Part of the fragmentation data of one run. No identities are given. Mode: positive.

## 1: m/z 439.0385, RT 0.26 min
strong (>30%): 203.054 365.106
medium (5-30%): 96.921 98.921 185.042 366.109 381.079
weak (<5%): 277.089 367.109

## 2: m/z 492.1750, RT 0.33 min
strong (>30%): 133.032 150.059
medium (5-30%): 104.054 151.061
weak (<5%): 102.056 152.056

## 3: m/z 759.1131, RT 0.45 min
strong (>30%): 622.030
medium (5-30%): 121.066 138.092 623.029
weak (<5%): 540.009 621.925 624.039

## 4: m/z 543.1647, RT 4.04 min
strong (>30%): 146.062 174.055
medium (5-30%): 147.064 162.057 192.067
weak (<5%): 190.051 208.061

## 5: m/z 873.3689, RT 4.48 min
strong (>30%): 463.185
medium (5-30%): 433.175 434.179 464.188
weak (<5%): 430.165 465.189

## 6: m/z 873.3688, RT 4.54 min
strong (>30%): 433.174 463.186
medium (5-30%): 146.058 177.056 265.155 434.179 464.189
weak (<5%): 190.052 207.068 208.059 300.094 435.176 464.104 465.188 479.162

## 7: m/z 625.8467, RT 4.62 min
strong (>30%): 622.030 623.032
medium (5-30%): 540.006 541.010 624.036
weak (<5%): 393.972 558.018 559.018

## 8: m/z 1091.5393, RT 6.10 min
strong (>30%): 1091.541
medium (5-30%): 507.129

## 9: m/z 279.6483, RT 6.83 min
strong (>30%): 104.109 184.073 216.980
medium (5-30%): 86.099 112.991 118.920 125.000 131.002 133.068 136.929 139.031 149.013 154.942 172.952 180.958 190.964 198.970 210.971

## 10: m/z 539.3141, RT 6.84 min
strong (>30%): 104.108 483.249
medium (5-30%): 146.983 337.210 337.276 484.253
weak (<5%): 86.099 184.077 502.323 539.316

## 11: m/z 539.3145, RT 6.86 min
strong (>30%): 483.250 537.306
medium (5-30%): 104.107 146.983 157.120 337.274 484.253 539.315
weak (<5%): 86.099 439.225

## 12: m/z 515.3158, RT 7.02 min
strong (>30%): 459.250
medium (5-30%): 104.108 146.982 313.274 460.254 478.330
weak (<5%): 86.098 184.074 314.279 513.324

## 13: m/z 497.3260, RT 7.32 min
strong (>30%): 497.327
medium (5-30%): 184.075 495.309
weak (<5%): 104.106 494.325

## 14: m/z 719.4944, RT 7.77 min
strong (>30%): 719.492
weak (<5%): 184.076 716.469

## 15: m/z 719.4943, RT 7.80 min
strong (>30%): 719.491
medium (5-30%): 184.075

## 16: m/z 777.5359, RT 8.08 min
strong (>30%): 184.074 777.535
weak (<5%): 775.007

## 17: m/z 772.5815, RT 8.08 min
strong (>30%): 157.123
medium (5-30%): 117.091 175.133 184.071 595.472 611.469

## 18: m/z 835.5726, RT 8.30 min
strong (>30%): 835.579
weak (<5%): 157.123 184.074 185.079 575.504 577.516 578.527 775.460

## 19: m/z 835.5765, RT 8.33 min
strong (>30%): 835.577
weak (<5%): 157.122 184.074 577.517 578.527 832.572

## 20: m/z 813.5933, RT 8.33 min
strong (>30%): 184.074
medium (5-30%): 99.082 115.077 157.123 185.081 794.530 795.541
weak (<5%): 117.094 810.530

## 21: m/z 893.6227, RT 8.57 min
strong (>30%): 893.620
weak (<5%): 157.123 158.128

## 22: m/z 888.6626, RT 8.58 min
strong (>30%): 157.123 215.163 888.653
medium (5-30%): 99.082 115.078 158.126 184.079

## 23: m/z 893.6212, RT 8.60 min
strong (>30%): 893.621
weak (<5%): 365.115

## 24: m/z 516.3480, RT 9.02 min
strong (>30%): 516.347
weak (<5%): 157.124

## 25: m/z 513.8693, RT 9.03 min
strong (>30%): 157.125 232.134

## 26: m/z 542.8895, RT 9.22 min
strong (>30%): 157.122 524.333

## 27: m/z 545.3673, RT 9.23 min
strong (>30%): 545.366
weak (<5%): 157.125 524.343

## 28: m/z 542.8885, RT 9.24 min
strong (>30%): 157.121 487.320

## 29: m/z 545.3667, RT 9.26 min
strong (>30%): 545.367
weak (<5%): 157.125 494.003

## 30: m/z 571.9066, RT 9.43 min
strong (>30%): 157.125 553.369 569.352

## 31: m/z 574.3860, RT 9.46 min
strong (>30%): 574.387
weak (<5%): 81.071 157.126 572.037

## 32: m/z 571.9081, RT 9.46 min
strong (>30%): 99.082 157.123 295.191

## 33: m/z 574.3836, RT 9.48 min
strong (>30%): 574.386
weak (<5%): 157.124 572.027

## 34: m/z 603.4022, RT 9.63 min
strong (>30%): 603.405
medium (5-30%): 157.122
weak (<5%): 99.081 295.188 600.727 601.392

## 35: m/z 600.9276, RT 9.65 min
strong (>30%): 157.125 215.163 599.423
medium (5-30%): 99.085 115.077 429.289

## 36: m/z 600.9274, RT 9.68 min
strong (>30%): 157.120 599.424

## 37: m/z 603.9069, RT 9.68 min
strong (>30%): 603.907
medium (5-30%): 600.728
weak (<5%): 582.890

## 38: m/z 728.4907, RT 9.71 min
strong (>30%): 728.492
medium (5-30%): 117.092 184.073 186.125 447.303

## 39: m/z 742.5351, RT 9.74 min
strong (>30%): 601.518 602.521
medium (5-30%): 263.237 265.249 306.278 339.289 599.499 603.526
weak (<5%): 95.084 109.103 123.115 135.118 163.145 247.240 307.279 308.291 337.274 739.504

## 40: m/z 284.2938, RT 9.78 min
strong (>30%): 284.295
medium (5-30%): 84.080 115.962 135.044 228.895 238.877 266.283

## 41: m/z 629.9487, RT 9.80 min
strong (>30%): 87.045 99.081 115.077 117.089 157.121

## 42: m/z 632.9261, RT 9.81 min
strong (>30%): 632.928
medium (5-30%): 157.120 630.073
weak (<5%): 115.077 177.118 629.737

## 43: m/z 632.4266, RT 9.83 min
strong (>30%): 632.425
medium (5-30%): 157.123
weak (<5%): 99.081 371.238 429.276 447.283 629.411 629.734 630.044

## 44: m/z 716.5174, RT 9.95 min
strong (>30%): 262.252 575.501 576.502
medium (5-30%): 250.253 263.251 272.256 280.264 306.280 504.476 516.474 517.473 518.486 534.483 577.506 696.533
weak (<5%): 264.258 282.280 313.270

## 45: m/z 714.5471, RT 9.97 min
strong (>30%): 262.252
medium (5-30%): 250.253 263.255 272.254 280.263 504.472 516.477 517.477 518.488 534.485 535.490 575.500 576.503 696.539 697.537
weak (<5%): 233.225 245.225 505.478

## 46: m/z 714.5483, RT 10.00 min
strong (>30%): 262.252
medium (5-30%): 250.251 263.256 272.259 280.263 504.475 516.473 517.480 518.489 534.484 535.487 575.500 576.503 696.539
weak (<5%): 233.226 245.223 281.265 697.534

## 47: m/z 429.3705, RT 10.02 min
strong (>30%): 165.090
medium (5-30%): 137.095 149.095 163.112 164.082 166.094 177.090 191.105 205.121 219.138 429.369
weak (<5%): 206.125 233.151

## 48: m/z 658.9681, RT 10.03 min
strong (>30%): 157.121
medium (5-30%): 295.187 353.223 371.241

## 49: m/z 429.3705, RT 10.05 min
strong (>30%): 165.091
medium (5-30%): 137.096 149.096 163.110 164.084 166.096 177.092 191.107 205.122 219.138 429.370
weak (<5%): 187.110 233.153

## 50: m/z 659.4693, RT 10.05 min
strong (>30%): 117.091 157.119

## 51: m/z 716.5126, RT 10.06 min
strong (>30%): 575.500 576.501
medium (5-30%): 109.104 117.093 262.251 306.273 337.277 577.506 599.513 621.492
weak (<5%): 135.116 601.515

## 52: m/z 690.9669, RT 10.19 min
strong (>30%): 690.969
medium (5-30%): 157.121 190.905
weak (<5%): 133.085 175.131 215.164 353.240 650.167 688.452

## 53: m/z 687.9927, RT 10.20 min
strong (>30%): 99.081 117.090 157.121 190.904 295.185 629.753
medium (5-30%): 293.204

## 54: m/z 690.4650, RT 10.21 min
strong (>30%): 690.464
weak (<5%): 99.084 115.074 117.092 157.119 175.131 177.116 190.903 233.179 371.228 686.934

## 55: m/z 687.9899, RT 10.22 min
strong (>30%): 115.073 117.089 133.085 157.122 190.901

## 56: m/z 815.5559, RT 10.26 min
strong (>30%): 184.073 815.552
medium (5-30%): 117.091 157.125 175.132 233.174 447.289
weak (<5%): 99.082 186.123 244.163 389.250 505.325 506.338 621.405 679.459 737.498 738.509 813.533

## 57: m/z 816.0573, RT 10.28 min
strong (>30%): 184.073 816.056
medium (5-30%): 115.076 175.133 186.123 389.247 505.329 814.547
weak (<5%): 117.091 157.123 233.172 447.293 563.370 621.417 622.418 679.456 737.493 764.180

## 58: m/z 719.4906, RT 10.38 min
strong (>30%): 719.486
medium (5-30%): 157.122 575.498 621.477 663.437 663.775
weak (<5%): 99.081 115.077 117.091 166.091 177.116 306.281 313.268 576.509 577.520 601.516 625.504 664.105

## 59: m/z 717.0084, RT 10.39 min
strong (>30%): 99.080 117.091 157.121 575.502 576.505 599.498 600.501 621.489 663.447 663.771
medium (5-30%): 95.086 133.089 175.133

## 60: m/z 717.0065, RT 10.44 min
strong (>30%): 117.093 133.087 175.132 177.116 233.174 575.495 576.503 599.498 622.489 663.426 663.762 713.473
medium (5-30%): 109.102 307.278 600.501 621.483 653.420

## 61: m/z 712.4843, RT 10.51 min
strong (>30%): 87.043 99.079 115.075 117.091 175.129 233.178 389.250 505.330 575.505 599.502 667.921
medium (5-30%): 89.058 157.120 177.111 429.286 451.252 668.174 668.433

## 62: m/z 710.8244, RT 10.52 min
strong (>30%): 99.076 117.090 133.086 157.123 175.131 215.143 233.175 389.233 393.209 447.286 563.357 567.331 667.928 668.179 668.424 679.442 683.412 707.457

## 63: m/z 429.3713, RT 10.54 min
strong (>30%): 165.091
medium (5-30%): 149.096 163.111 164.083 166.094 177.091 191.106 205.122 429.369
weak (<5%): 175.111 219.138 233.152

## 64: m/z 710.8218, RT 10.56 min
strong (>30%): 89.060 99.081 115.077 117.092 175.136 233.174 380.243 389.253 447.302 503.321 563.373 667.924 668.178 668.427

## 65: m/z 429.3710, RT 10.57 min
strong (>30%): 165.091
medium (5-30%): 137.097 149.096 163.112 164.083 166.095 177.091 191.107 205.121 219.138 429.370
weak (<5%): 135.080 175.112 201.126 233.153

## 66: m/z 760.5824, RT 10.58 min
strong (>30%): 184.073
medium (5-30%): 760.577
weak (<5%): 157.123 185.078

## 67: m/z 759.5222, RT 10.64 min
strong (>30%): 184.073
medium (5-30%): 117.091
weak (<5%): 175.133 185.076 233.176 715.959

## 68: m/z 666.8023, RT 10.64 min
strong (>30%): 81.032 87.045 108.085 115.077 117.090 137.107 157.109 175.126 233.171 389.253 505.328 551.336 563.380 621.401 623.399 624.151 663.441 664.455

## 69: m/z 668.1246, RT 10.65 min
strong (>30%): 108.090 115.075 117.093 137.107 157.122 175.131 186.126 352.714 381.234 389.242 435.260 468.300 621.405 622.018

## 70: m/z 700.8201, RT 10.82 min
strong (>30%): 89.060 108.087 115.077 117.091 133.087 175.132 209.126 233.173 389.244 447.289 505.328 599.499 600.502 621.417 660.675 660.941 661.187 698.481

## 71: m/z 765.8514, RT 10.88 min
strong (>30%): 108.086 117.092 133.081 157.121 175.132 233.175 447.287 505.329
medium (5-30%): 87.043 99.082 166.092 440.269 495.272 563.379 614.892 729.970 730.475 737.488

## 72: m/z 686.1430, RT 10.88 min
strong (>30%): 87.046 115.078 117.091 133.088 175.135 186.124 190.902 389.245 435.257 447.298 468.296 505.329 555.359 563.367 621.406 682.695 682.941 683.435

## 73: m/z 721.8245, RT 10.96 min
strong (>30%): 108.085 115.076 117.090 157.122 175.133 233.174 429.277 718.963 719.217 719.464 719.712 719.967
medium (5-30%): 133.086 186.123 417.264 551.331 621.413 653.406

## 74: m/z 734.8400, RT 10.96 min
strong (>30%): 87.045 108.086 115.075 117.089 133.084 157.121 175.130 233.175 349.182 367.222 380.234 696.949 697.197 697.452 697.696 711.450
medium (5-30%): 447.281 505.339

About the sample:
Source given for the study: food metagenome
MS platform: maXis
Food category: food_source_plant
Setting: solid material, frozen
Method: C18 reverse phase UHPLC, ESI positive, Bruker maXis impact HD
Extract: ethanol-water (19:1)
Material: Nutritional_drink_mix_or_meal_replacement_powder_NFS
Study: GFOP - Food - Beverage - Data set 1
